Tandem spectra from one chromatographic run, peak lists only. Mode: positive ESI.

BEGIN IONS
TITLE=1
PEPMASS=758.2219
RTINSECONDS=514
758.2237 100
503.1083 15
429.0884 10
415.0371 6
355.0706 7
341.0184 7
299.0610 4
281.0511 17
221.0832 4
184.0728 12
END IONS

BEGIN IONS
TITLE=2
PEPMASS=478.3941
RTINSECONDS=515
428.3337 14
427.8280 73
427.3266 11
418.8443 33
367.1898 5
286.8924 4
264.2732 2
162.9470 3
88.1127 100
69.0710 2
END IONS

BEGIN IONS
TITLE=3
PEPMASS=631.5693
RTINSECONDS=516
631.5626 16
613.6118 31
601.6115 8
281.2662 13
280.2619 15
264.2673 7
263.2552 79
262.2520 100
251.2566 6
250.2515 9
END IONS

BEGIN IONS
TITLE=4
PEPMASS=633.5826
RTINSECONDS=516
633.5807 100
615.6279 41
367.3708 3
284.2930 4
267.2876 11
266.2839 18
265.2662 3
264.2593 7
263.2538 9
262.2514 7
END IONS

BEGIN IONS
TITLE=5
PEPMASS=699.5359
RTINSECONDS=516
699.5281 100
681.5306 2
664.5549 2
601.5153 19
579.5352 18
370.3528 7
369.3494 5
331.1877 11
283.2823 1
221.0825 3
END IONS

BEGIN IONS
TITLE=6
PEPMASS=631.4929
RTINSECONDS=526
631.4926 100
629.4724 1
613.6276 1
613.5928 2
294.2121 2
293.2114 14
275.1986 1
264.2660 1
262.2510 1
95.0847 1
END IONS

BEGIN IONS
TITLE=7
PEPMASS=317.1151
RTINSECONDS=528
317.1131 100
299.2115 12
274.9767 20
256.9983 11
256.9627 57
203.1046 10
141.0667 8
98.9774 10
END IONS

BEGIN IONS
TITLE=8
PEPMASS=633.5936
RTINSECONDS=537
631.5967 3
615.6274 31
603.6274 8
369.3924 3
283.2819 12
282.2788 14
265.2716 72
264.2682 100
253.2708 7
252.2681 10
END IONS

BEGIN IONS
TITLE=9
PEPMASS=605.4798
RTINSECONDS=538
605.4776 100
603.5361 2
293.2103 17
275.1995 1
END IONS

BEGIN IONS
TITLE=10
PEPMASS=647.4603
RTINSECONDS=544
647.4598 100
629.6420 10
441.2898 4
347.1747 2
296.2937 3
292.3005 3
279.2868 11
278.2832 15
265.2713 11
264.2675 14
END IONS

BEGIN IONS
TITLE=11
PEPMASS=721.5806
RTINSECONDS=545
721.5784 100
719.2587 1
703.6827 1
686.6173 1
580.5420 2
451.2153 3
397.2749 13
370.3526 1
347.2874 1
184.0734 1
END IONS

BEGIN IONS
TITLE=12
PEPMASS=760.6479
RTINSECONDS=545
760.6411 100
743.6208 12
599.5023 15
573.4837 9
489.3897 7
487.3768 8
465.3922 20
463.3772 19
461.3637 11
184.0720 98
END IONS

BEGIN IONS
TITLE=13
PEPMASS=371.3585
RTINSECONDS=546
371.3587 100
356.0675 6
355.0705 77
285.0106 16
281.0503 10
268.9769 5
266.9979 41
250.9672 11
148.1196 5
73.0484 12
END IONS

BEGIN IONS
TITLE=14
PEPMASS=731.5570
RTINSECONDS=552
731.5558 100
713.7148 2
687.6309 1
687.5662 13
671.5954 18
647.5383 5
319.2243 7
301.2126 1
285.2349 1
184.0720 12
END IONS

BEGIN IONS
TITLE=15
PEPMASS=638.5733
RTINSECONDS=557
621.6210 11
620.6606 100
603.5353 16
370.3976 13
369.3909 11
311.2957 12
283.2611 18
270.3084 15
269.3015 45
268.2976 37
END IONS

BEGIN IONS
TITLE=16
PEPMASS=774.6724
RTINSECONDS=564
774.6724 100
772.2169 1
756.7202 2
756.5556 4
732.5861 1
573.4857 1
479.4093 1
453.3926 2
184.0725 7
88.1128 10
END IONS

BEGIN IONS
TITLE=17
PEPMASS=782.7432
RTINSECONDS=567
782.7366 100
723.4977 11
599.5013 6
551.5073 9
523.4741 6
502.5002 12
439.3802 7
264.2686 16
184.0726 50
88.1116 6
END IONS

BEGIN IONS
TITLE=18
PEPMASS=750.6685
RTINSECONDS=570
750.6599 100
577.5146 6
549.4868 29
521.4561 12
479.4118 7
477.3913 9
465.3941 8
451.3814 8
439.3769 14
88.1129 8
END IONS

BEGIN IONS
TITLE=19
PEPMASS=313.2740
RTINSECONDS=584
313.2739 100
253.2153 4
210.9257 4
205.0880 23
149.0224 99
137.1290 4
105.0276 3
91.0549 88
85.1028 6
57.0765 5
END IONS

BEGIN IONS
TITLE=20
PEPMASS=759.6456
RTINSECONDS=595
759.6454 100
757.1353 2
741.7356 2
517.4217 1
509.4516 1
503.4109 1
481.4226 2
185.0753 5
184.0729 37
124.9990 1
END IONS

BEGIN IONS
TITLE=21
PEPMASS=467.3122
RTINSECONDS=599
467.3143 100
449.3306 6
449.3037 10
343.1898 4
235.0994 5
217.1988 4
211.0926 4
197.0812 43
147.1156 4
133.1029 6
END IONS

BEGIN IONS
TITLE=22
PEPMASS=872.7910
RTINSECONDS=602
855.7352 96
601.5097 33
600.5062 26
599.4951 81
598.4913 62
577.5095 80
576.5062 77
575.4961 100
574.4908 77
573.4846 38
END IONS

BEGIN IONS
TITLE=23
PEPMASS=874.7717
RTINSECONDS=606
874.7696 100
857.7464 8
601.5059 4
600.5004 4
578.5141 3
577.5089 6
576.5040 4
575.4940 5
552.4955 4
551.4935 3
END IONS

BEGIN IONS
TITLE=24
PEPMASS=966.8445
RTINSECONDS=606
966.8492 100
949.7872 3
948.8923 1
906.7087 2
621.5256 1
600.5031 1
577.5193 2
575.5001 2
549.4919 1
88.1126 20
END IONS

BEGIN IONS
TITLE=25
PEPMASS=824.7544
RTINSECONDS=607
824.7526 100
579.5178 8
578.5121 11
551.4865 10
550.4810 12
549.4774 9
527.4821 7
526.4800 9
525.4784 10
524.4712 11
END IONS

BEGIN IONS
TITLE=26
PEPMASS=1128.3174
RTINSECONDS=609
1128.3163 100
1111.2844 3
977.7534 2
503.1073 4
429.0880 11
355.0696 11
341.0179 2
295.1025 2
281.0497 4
221.0835 3
END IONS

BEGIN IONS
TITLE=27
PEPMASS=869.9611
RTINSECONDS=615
866.7262 100
601.5170 14
599.5024 56
589.5154 17
587.5020 17
575.5064 11
573.4853 16
543.4933 9
525.4673 9
264.2662 10
END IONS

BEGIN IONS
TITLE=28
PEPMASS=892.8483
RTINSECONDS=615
892.8469 100
622.4897 1
612.6074 18
612.5042 1
610.5914 1
577.5176 2
392.3846 1
264.2678 7
262.2514 11
88.1123 1
END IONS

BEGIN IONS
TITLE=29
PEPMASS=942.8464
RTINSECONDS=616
942.8469 100
924.8806 1
882.7517 1
631.5698 1
612.6092 1
601.5176 3
600.5087 1
599.5029 1
563.5057 1
88.1126 26
END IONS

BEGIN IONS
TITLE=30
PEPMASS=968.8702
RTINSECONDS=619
968.8606 100
908.6942 1
867.7284 1
639.5376 1
625.5107 1
603.5334 1
601.5123 1
599.5043 2
577.5192 3
88.1119 23
END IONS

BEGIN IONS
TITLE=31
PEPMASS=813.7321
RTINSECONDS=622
813.7347 100
553.5131 1
540.4982 1
539.4963 2
538.4837 1
524.4731 1
501.4648 3
483.4540 1
263.2373 1
184.0718 12
END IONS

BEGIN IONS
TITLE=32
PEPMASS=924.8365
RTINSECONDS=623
907.7778 39
651.5359 25
627.5352 18
625.5197 57
623.5043 16
603.5353 100
601.5198 9
577.5197 25
339.2896 11
287.2368 12
END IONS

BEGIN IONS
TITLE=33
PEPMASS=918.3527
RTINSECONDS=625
918.3543 66
915.3917 1
615.8973 1
614.8984 22
613.8929 100
612.8872 20
611.8920 3
END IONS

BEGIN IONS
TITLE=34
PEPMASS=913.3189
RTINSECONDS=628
913.3215 100
896.7808 5
895.8649 12
612.8839 9
611.8769 16
610.8723 25
609.8663 29
608.8603 24
592.5372 13
591.5339 9
END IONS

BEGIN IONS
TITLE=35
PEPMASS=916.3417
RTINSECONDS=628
916.3403 100
913.3940 1
614.8944 2
613.8908 18
612.8851 48
611.8788 53
610.8721 5
END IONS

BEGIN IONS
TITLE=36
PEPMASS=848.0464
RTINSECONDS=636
841.7612 37
591.5579 16
577.5192 45
575.5042 100
574.4926 18
573.4839 14
551.5035 48
550.4929 17
549.4888 56
548.4863 24
END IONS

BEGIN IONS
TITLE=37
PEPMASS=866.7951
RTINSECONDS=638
866.7985 100
593.5413 12
592.5377 10
591.5344 2
579.5262 11
578.5210 9
577.5177 3
567.5246 11
566.5219 10
565.5145 4
END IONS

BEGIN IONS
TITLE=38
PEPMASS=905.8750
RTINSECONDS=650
888.8108 7
632.5704 14
631.5665 6
608.5695 25
607.5663 14
606.5535 100
605.5505 67
604.5390 86
603.5354 56
578.5233 7
END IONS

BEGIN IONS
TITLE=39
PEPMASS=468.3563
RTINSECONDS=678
468.3570 100
453.3368 3
425.3391 17
327.1963 2
257.1161 4
244.1083 2
202.0594 19
189.0505 4
188.0439 5
159.0408 2
END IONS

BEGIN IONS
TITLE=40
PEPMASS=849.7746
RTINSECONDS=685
849.7758 100
604.5352 3
603.5325 4
578.5206 14
577.5115 15
576.5051 21
552.5026 15
551.5046 8
550.4960 12
549.4909 7
END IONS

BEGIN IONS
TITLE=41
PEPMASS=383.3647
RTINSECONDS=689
383.3660 71
301.2896 6
301.2104 4
301.1401 100
300.1739 3
203.1837 2
189.1650 2
161.1322 3
147.1164 3
95.0849 3
END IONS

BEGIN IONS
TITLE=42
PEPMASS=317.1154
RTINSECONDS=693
317.1155 100
274.9716 4
256.9627 19
231.9728 3
178.1708 2
END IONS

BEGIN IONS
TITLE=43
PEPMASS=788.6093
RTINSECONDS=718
788.6131 100
786.0841 1
729.4740 2
728.7401 1
728.4868 1
684.7463 1
185.0763 2
184.0721 22
END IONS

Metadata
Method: QTOF positive mode
Run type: pooled QC
Dataset: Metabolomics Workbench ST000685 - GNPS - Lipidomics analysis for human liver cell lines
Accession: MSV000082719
